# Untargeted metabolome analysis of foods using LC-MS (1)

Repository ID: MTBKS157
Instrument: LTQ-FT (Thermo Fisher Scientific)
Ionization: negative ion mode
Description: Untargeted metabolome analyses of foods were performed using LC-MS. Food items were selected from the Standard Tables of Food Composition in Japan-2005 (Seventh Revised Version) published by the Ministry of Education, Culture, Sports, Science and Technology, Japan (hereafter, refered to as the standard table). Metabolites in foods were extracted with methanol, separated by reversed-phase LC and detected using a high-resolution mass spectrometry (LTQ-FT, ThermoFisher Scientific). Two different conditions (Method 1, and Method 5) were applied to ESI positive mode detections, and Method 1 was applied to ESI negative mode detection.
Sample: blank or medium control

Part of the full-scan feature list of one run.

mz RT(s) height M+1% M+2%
299.259 5455 3.1e3 - -
339.236 5459 4.8e3 - -
357.247 5462 4.6e3 - -
359.263 5475 8.0e3 19 -
313.239 5478 4.3e3 - -
613.837 5484 3.6e3 - -
784.449 5487 2.8e4 37 56
490.130 5487 1.2e4 - -
492.127 5487 1.2e4 - -
794.478 5487 4.5e3 46 36
494.124 5487 3.3e3 - -
804.507 5487 3.3e3 - -
854.490 5487 3.1e3 - -
1078.770 5487 2.9e3 78 -
484.128 5487 2.8e3 - -
454.153 5487 2.6e3 - -
789.215 5487 2.6e3 - -
359.263 5493 9.1e3 - -
313.239 5499 5.2e3 - -
425.240 5503 3.8e3 19 -
552.138 5509 8.7e3 17 21
613.864 5509 3.8e3 - -
690.595 5509 3.6e3 - -
830.418 5509 3.4e3 50 -
494.124 5509 3.2e3 26 -
789.250 5509 3.1e3 - -
800.425 5509 2.9e3 - -
454.153 5509 2.7e3 - -
536.099 5514 2.6e3 - -
649.089 5517 2.8e3 33 51
784.449 5521 3.5e4 39 61
550.141 5521 1.2e4 18 -
490.130 5521 1.1e4 14 93
794.478 5521 6.7e3 45 32
575.144 5521 4.9e3 - -
804.506 5521 4.7e3 61 -
798.429 5521 4.7e3 36 24
1078.769 5521 4.2e3 70 -
788.442 5521 3.5e3 49 -
562.076 5521 3.4e3 - -
844.460 5521 3.4e3 63 38
854.489 5521 3.1e3 63 -
519.215 5521 3.1e3 37 -
816.439 5521 2.8e3 - -
514.165 5521 2.8e3 - -
1088.799 5521 2.6e3 70 -
832.414 5521 2.6e3 44 21
339.236 5542 4.9e3 8 -
257.212 5548 6.4e3 18 -
357.247 5551 4.4e3 - -
339.236 5567 5.4e3 - -
429.245 5580 2.9e3 25 -
271.228 5590 8.3e3 - -
343.268 5590 3.0e3 21 -
297.244 5605 2.9e3 - -
690.563 5608 4.1e3 - -
613.835 5608 3.8e3 - -
789.208 5608 3.0e3 - -
649.089 5611 5.7e3 36 64
339.236 5620 5.1e3 18 -
784.449 5623 3.6e4 47 73
550.142 5623 1.4e4 - -
490.130 5623 1.2e4 16 104
552.138 5623 8.8e3 - -
794.478 5623 6.3e3 46 31
804.507 5623 6.1e3 50 -
798.429 5623 5.4e3 51 65
830.418 5623 5.3e3 - -
844.461 5623 4.2e3 - -
1078.770 5623 4.1e3 94 54
854.490 5623 4.1e3 44 -
788.442 5623 4.0e3 48 -
514.165 5623 4.0e3 - -
816.439 5623 3.8e3 - -
613.851 5623 3.7e3 - -
494.124 5623 3.7e3 27 -
575.144 5623 3.4e3 - -
454.153 5623 3.3e3 24 70
832.415 5623 3.1e3 - -
570.199 5623 3.0e3 - -
818.435 5623 2.8e3 - -
560.170 5623 2.6e3 16 -
532.131 5626 4.2e3 - -
522.120 5626 2.8e3 - -
690.535 5629 2.9e3 - -
690.574 5632 2.6e3 - -
690.560 5638 3.1e3 - -
613.833 5638 2.9e3 - -
297.244 5644 4.1e3 - -
538.096 5647 2.9e3 - -
339.236 5653 5.5e3 - -
690.564 5660 3.2e3 - -
785.452 5663 8.8e3 - -
534.128 5663 3.2e3 - -
480.970 5675 4.7e4 9 -
544.967 5685 9.3e3 - -
357.247 5707 5.1e3 20 -
299.259 5746 5.0e3 - -
343.268 5746 4.8e3 19 -
784.449 5753 2.4e4 43 61
550.142 5753 6.8e3 - -
552.139 5753 4.8e3 13 -
357.247 5762 5.2e3 - -
339.236 5765 8.4e3 15 -
443.243 5765 3.1e3 - -
271.228 5769 1.9e4 - -
690.554 5779 3.9e3 - -
613.829 5779 3.7e3 - -
552.448 5779 2.8e3 - -
394.610 5779 2.7e3 - -
830.418 5781 1.1e4 48 71
532.131 5781 5.1e3 - -
862.408 5781 4.8e3 45 48
536.099 5781 3.7e3 - -
538.096 5781 3.6e3 - -
456.150 5781 2.9e3 - -
876.388 5781 2.7e3 57 83
784.449 5784 7.6e4 44 64
490.130 5784 1.7e4 17 95
550.142 5784 1.5e4 12 70
798.429 5784 1.2e4 45 55
1078.770 5784 1.1e4 80 46
794.478 5784 9.7e3 50 31
804.507 5784 7.5e3 40 -
788.442 5784 7.4e3 55 -
816.439 5784 7.0e3 42 59
844.460 5784 5.2e3 44 26
494.124 5784 4.9e3 26 -
454.153 5784 4.8e3 - -
1088.798 5784 4.3e3 91 23
794.442 5784 4.1e3 53 37
534.128 5784 3.8e3 - -
514.165 5784 3.8e3 - -
782.454 5784 2.9e3 45 -
570.199 5784 2.9e3 - -
844.398 5784 2.9e3 46 57
620.181 5784 2.9e3 - -
596.110 5784 2.6e3 - -
524.194 5784 2.6e3 - -
854.489 5787 7.9e3 - -
613.821 5787 5.4e3 - -
552.440 5787 3.3e3 - -
424.959 5787 2.9e3 - -
516.974 5787 2.8e3 - -
394.604 5787 2.6e3 - -
271.228 5796 4.0e4 - -
339.236 5799 7.0e3 - -
299.259 5802 5.9e3 - -
315.254 5806 2.6e3 - -
271.228 5818 4.0e4 14 1
357.247 5818 5.2e3 22 -
784.449 5828 4.8e4 46 61
490.130 5828 1.3e4 - -
492.127 5828 1.2e4 - -
798.429 5828 1.0e4 41 62
550.142 5828 9.3e3 11 57
830.418 5828 6.9e3 38 53
816.439 5828 5.5e3 49 51
788.442 5828 4.4e3 43 -
794.478 5828 4.1e3 49 -
1078.770 5828 3.8e3 72 52
454.153 5828 2.7e3 - -
690.558 5831 2.7e3 - -
299.259 5834 6.7e3 - -
297.244 5834 5.1e3 - -
407.266 5837 9.8e3 - -
339.236 5840 6.9e3 16 -
315.254 5840 3.2e3 - -
830.418 5853 5.9e3 - -
784.449 5856 6.7e4 53 66
490.130 5856 1.7e4 12 99
550.142 5856 1.3e4 11 67
798.429 5856 9.8e3 35 55
532.131 5856 6.9e3 18 79
788.442 5856 6.2e3 44 9
794.478 5856 5.3e3 46 35
816.439 5856 5.1e3 48 60
1078.771 5856 4.6e3 76 60
494.124 5856 4.5e3 - -
832.415 5856 4.0e3 44 14
854.490 5856 3.8e3 47 -
454.153 5856 3.6e3 21 63
804.507 5856 3.3e3 43 -
782.454 5856 3.0e3 - -
844.461 5856 2.6e3 50 30
299.259 5872 7.4e3 - -
357.247 5875 3.5e3 - -
315.254 5879 2.9e3 - -
297.244 5882 6.1e3 - -
339.236 5891 5.7e3 21 -
267.233 5891 2.9e3 - -
723.108 5895 4.5e3 49 63
285.244 5895 4.5e3 - -
357.247 5904 3.4e3 23 -
315.254 5914 4.0e3 - -
299.259 5921 1.1e4 - -
315.254 5927 4.8e3 - -
407.266 5937 1.3e4 - -
339.236 5944 5.1e3 - -
357.247 5947 3.2e3 - -
299.259 5954 1.4e4 - -
315.254 5967 5.5e3 - -
299.259 5977 1.7e4 - -
407.266 5977 1.4e4 - -
723.109 5980 1.7e4 44 58
315.254 5980 7.0e3 - -
750.128 5983 3.4e3 51 34
297.244 5996 1.3e4 - -
299.259 6003 2.3e4 - -
297.244 6009 1.8e4 - -
265.148 6009 1.1e4 11 -
357.247 6012 6.9e3 20 -
454.273 6012 4.3e3 - -
613.859 6014 5.6e3 - -
430.248 6014 4.2e3 - -
789.241 6014 3.7e3 - -
1381.151 6014 2.8e3 - -
444.246 6017 8.1e3 - -
339.236 6017 7.5e3 23 -
690.600 6017 3.7e3 - -
613.874 6017 2.8e3 - -
789.255 6017 2.7e3 - -
494.125 6017 2.7e3 - -
467.233 6020 7.9e3 19 -
444.228 6020 4.4e3 - -
297.153 6020 4.2e3 - -
544.968 6020 2.9e3 - -
311.169 6022 9.7e3 - -
647.111 6022 4.9e3 37 68
439.220 6022 2.7e3 - -
445.240 6025 2.6e4 - -
492.128 6025 8.1e3 - -
477.212 6025 4.2e3 - -
799.536 6025 4.2e3 50 -
613.848 6025 4.2e3 - -
690.576 6025 4.1e3 - -
429.245 6027 3.5e4 - -
475.215 6027 1.4e4 - -
461.235 6027 1.2e4 - -
431.242 6027 1.1e4 17 -
339.237 6027 7.5e3 - -
407.284 6027 7.3e3 29 -
413.232 6027 7.3e3 - -
339.200 6027 4.0e3 - -
353.216 6027 3.9e3 - -
403.253 6027 3.1e3 - -
397.255 6030 4.4e4 - -
297.244 6030 1.3e4 - -
690.568 6030 4.6e3 - -
789.217 6030 3.6e3 - -
435.243 6030 2.6e3 - -
399.252 6033 1.4e4 - -
490.131 6033 9.6e3 17 -
789.202 6033 3.9e3 - -
421.263 6033 3.8e3 20 -
560.325 6033 3.5e3 - -
552.448 6033 3.2e3 - -
1033.845 6033 2.8e3 - -
424.961 6033 2.7e3 - -
424.970 6033 2.6e3 - -
411.235 6035 2.2e4 21 -
285.244 6035 1.0e4 17 -
457.204 6035 8.9e3 20 33
562.956 6035 5.1e3 - -
690.546 6035 4.4e3 - -
1120.625 6035 4.1e3 - -
1124.128 6035 3.9e3 - -
563.838 6035 3.9e3 - -
1127.652 6035 3.7e3 - -
691.400 6035 3.3e3 - -
1122.373 6035 3.1e3 - -
552.139 6035 2.7e3 - -
443.225 6038 3.0e4 19 32
454.275 6038 7.6e3 - -
425.214 6038 5.7e3 - -
503.264 6038 3.0e3 - -
507.204 6038 3.0e3 - -
476.218 6038 2.6e3 - -
521.221 6041 8.2e3 15 -
463.232 6041 4.6e3 - -
430.248 6043 5.5e3 - -
446.243 6043 4.9e3 - -
489.194 6043 4.6e3 17 -
299.260 6051 3.5e4 - -
297.244 6051 2.0e4 - -
473.254 6051 4.6e3 21 -
673.226 6051 3.7e3 - -
797.128 6051 2.7e3 50 56
1381.120 6051 2.7e3 - -
394.621 6051 2.7e3 - -
690.578 6054 5.3e3 - -
613.850 6054 5.0e3 - -
595.968 6054 4.8e3 - -
552.465 6054 3.2e3 - -
613.828 6054 2.9e3 - -
315.254 6056 2.8e4 - -
454.274 6056 7.5e3 - -
446.243 6056 5.7e3 - -
325.185 6059 8.9e3 - -
408.269 6062 4.9e3 - -
594.964 6065 5.4e4 - -
485.254 6065 5.9e3 - -
389.237 6065 3.4e3 - -
311.169 6067 1.0e4 - -
454.275 6067 8.8e3 - -
613.859 6067 4.2e3 - -
530.968 6070 5.1e4 9 -
297.244 6070 3.9e4 16 -
690.586 6070 4.8e3 - -
789.238 6070 3.6e3 - -
552.470 6070 3.1e3 - -
424.979 6070 2.9e3 - -
446.243 6073 6.8e3 - -
407.266 6075 3.0e4 - -
677.547 6075 5.6e3 - -
424.975 6075 2.8e3 - -
394.617 6075 2.6e3 - -
446.243 6083 5.1e3 - -
690.604 6083 4.2e3 - -
613.871 6083 4.0e3 - -
299.260 6086 4.4e4 - -
407.284 6086 4.4e3 - -
444.228 6086 4.1e3 - -
371.226 6086 2.7e3 - -
407.266 6089 3.3e4 - -
313.239 6089 3.5e3 - -
496.351 6092 2.8e3 - -
425.241 6097 6.2e3 - -
430.249 6097 4.8e3 - -
561.199 6097 4.0e3 - -
253.254 6100 3.9e4 15 -
461.117 6100 5.5e3 - -
424.977 6100 3.4e3 - -
394.625 6100 3.3e3 - -
613.839 6102 4.4e3 - -
653.499 6102 3.4e3 46 -
574.323 6102 2.9e3 - -
315.254 6105 9.7e4 16 1
723.528 6105 2.8e4 38 8
677.546 6105 9.0e3 36 -
383.242 6105 6.3e3 - -
408.269 6105 5.7e3 - -
690.581 6105 5.6e3 - -
351.231 6105 5.2e3 - -
1381.127 6105 2.6e3 - -
691.520 6107 6.6e3 - -
613.851 6107 5.2e3 - -
631.517 6107 4.7e3 47 -
373.213 6107 4.3e3 28 36
789.231 6107 3.8e3 - -
797.128 6110 2.4e4 49 73
824.148 6113 8.2e3 63 28
446.243 6113 7.4e3 - -
613.860 6113 5.0e3 - -
454.275 6118 1.1e4 - -
444.228 6118 4.5e3 - -
429.245 6121 2.7e4 - -
690.606 6123 3.9e3 - -
496.351 6123 3.9e3 - -
690.592 6126 5.5e3 - -
613.863 6126 5.1e3 - -
789.243 6126 4.0e3 - -
424.986 6126 3.0e3 - -
412.238 6129 3.9e3 - -
430.249 6134 4.6e3 - -
583.354 6134 2.7e3 - -
585.366 6137 3.7e3 - -
571.113 6137 2.6e3 - -
299.259 6139 1.1e5 - -
367.247 6139 9.0e3 - -
429.245 6142 2.4e4 - -
613.873 6142 4.5e3 - -
457.318 6142 3.8e3 - -
552.481 6142 3.3e3 - -
400.256 6145 3.4e3 - -
325.257 6145 2.7e3 - -
797.128 6148 6.9e4 54 71
824.148 6148 1.6e4 52 37
807.157 6148 7.3e3 50 29
269.213 6150 5.0e3 - -
635.289 6150 2.6e3 - -
661.546 6153 2.4e4 37 7
399.253 6153 1.6e4 - -
675.526 6153 8.0e3 36 -
407.284 6153 6.7e3 - -
621.509 6153 6.1e3 40 -
299.259 6156 1.6e5 17 1
707.534 6156 5.1e4 36 14
367.247 6156 1.2e4 19 -
357.218 6156 3.9e3 - -
789.239 6156 3.4e3 - -
599.527 6156 2.7e3 - -
574.329 6158 6.2e3 - -
444.228 6158 3.1e3 - -
325.257 6158 2.8e3 - -
397.255 6161 5.3e4 17 -
454.275 6161 1.1e4 15 -
439.285 6161 1.0e4 19 -
613.870 6161 4.8e3 - -
723.127 6161 4.0e3 - -
